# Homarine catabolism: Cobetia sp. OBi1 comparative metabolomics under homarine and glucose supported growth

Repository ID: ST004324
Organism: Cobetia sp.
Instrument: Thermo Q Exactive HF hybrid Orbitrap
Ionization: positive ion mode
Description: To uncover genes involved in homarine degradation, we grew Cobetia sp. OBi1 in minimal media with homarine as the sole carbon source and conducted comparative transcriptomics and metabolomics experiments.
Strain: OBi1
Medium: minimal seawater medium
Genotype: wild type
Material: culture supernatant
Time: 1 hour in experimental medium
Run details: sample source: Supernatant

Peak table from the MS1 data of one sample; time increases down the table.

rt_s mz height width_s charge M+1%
916 113.108 1.0e5 23 - -
917 240.957 1.8e4 19 - -
919 188.129 1.9e4 17 - -
919 100.040 1.8e4 58 - -
920 286.249 2.7e4 199 - -
921 129.103 2.8e4 98 - -
922 104.108 2.9e4 45 - -
925 158.986 1.5e5 4 - -
925 98.072 1.5e5 64 - -
925 87.092 1.5e5 4 - -
925 62.983 1.4e5 74 - -
925 113.108 1.1e5 145 - -
925 110.072 9.5e4 378 - -
925 340.084 8.1e4 41 - -
925 102.067 7.0e4 4 - -
925 115.965 6.7e4 4 - -
925 117.066 6.1e4 4 - -
925 198.018 5.7e4 4 - -
925 100.051 5.6e4 4 - -
925 103.087 5.2e4 4 - -
925 323.057 5.0e4 5 - -
925 153.091 4.2e4 4 - -
925 126.103 3.7e4 7 - -
925 310.045 3.6e4 8 - -
925 131.082 3.5e4 8 - -
925 282.031 3.4e4 4 - -
925 128.082 3.3e4 5 - -
925 130.098 2.8e4 8 - -
925 137.071 2.6e4 73 - -
925 167.093 2.5e4 15 - -
925 99.092 2.5e4 9 - -
925 223.945 2.3e4 28 - -
925 145.097 2.2e4 39 - -
925 156.077 2.2e4 8 - -
925 151.097 2.1e4 60 - -
925 250.051 2.1e4 48 - -
925 115.051 2.0e4 35 - -
925 153.077 1.9e4 47 - -
925 183.965 1.9e4 9 - -
925 150.103 1.9e4 9 - -
925 218.975 1.9e4 8 - -
925 167.155 1.8e4 20 - -
925 128.071 1.8e4 37 - -
925 85.040 1.7e4 36 - -
925 240.143 1.6e4 41 - -
926 143.040 1.4e5 7 - -
927 216.095 3.2e4 11 - -
927 134.097 1.9e4 20 - -
927 135.067 1.8e4 9 - -
927 162.009 1.8e4 88 - -
928 112.062 1.5e5 20 - -
928 95.061 1.4e5 285 - -
928 96.056 5.1e4 21 - -
928 120.056 4.0e4 17 - -
928 85.052 2.4e4 12 - -
928 86.097 2.1e4 49 - -
928 224.946 2.0e4 98 - -
928 351.938 1.8e4 24 - -
928 106.066 1.7e4 7 - -
929 75.101 1.5e5 17 - -
929 97.052 1.7e4 21 - -
929 179.011 1.6e4 21 - -
929 144.081 1.6e4 57 - -
929 102.092 1.3e5 38 - -
929 70.041 2.3e4 19 - -
931 383.400 1.6e4 13 - -
934 142.004 1.8e4 20 - -
935 140.107 1.7e4 76 - -
936 322.911 3.0e4 67 - -
936 399.891 1.7e4 84 - -
937 75.101 1.2e5 4 - -
937 216.096 2.6e4 41 - -
938 128.107 1.8e4 230 - -
938 360.181 1.6e4 53 - -
938 82.053 1.6e4 90 - -
940 106.087 9.0e4 264 - -
940 224.909 1.7e4 87 - -
940 164.137 1.7e4 80 - -
941 126.055 1.6e4 44 - -
943 100.113 1.2e5 15 - -
943 333.056 2.0e4 49 - -
944 179.064 1.6e4 57 - -
944 266.915 1.6e4 8 - -
944 84.064 1.3e5 35 - -
944 99.092 1.7e4 21 - -
948 199.054 1.7e4 98 - -
948 211.170 1.6e4 45 - -
949 140.986 2.0e4 61 - -
950 76.076 2.3e4 53 - -
955 75.101 1.2e5 8 - -
955 122.970 1.7e4 15 - -
957 209.154 1.8e4 59 - -
961 118.087 1.5e5 75 - -
961 125.038 1.2e5 75 - -
961 302.103 2.0e4 89 - -
961 144.102 1.9e4 72 - -
963 100.040 1.8e4 26 - -
964 240.957 1.9e4 45 - -
965 266.915 1.9e4 13 - -
965 335.978 1.8e4 75 - -
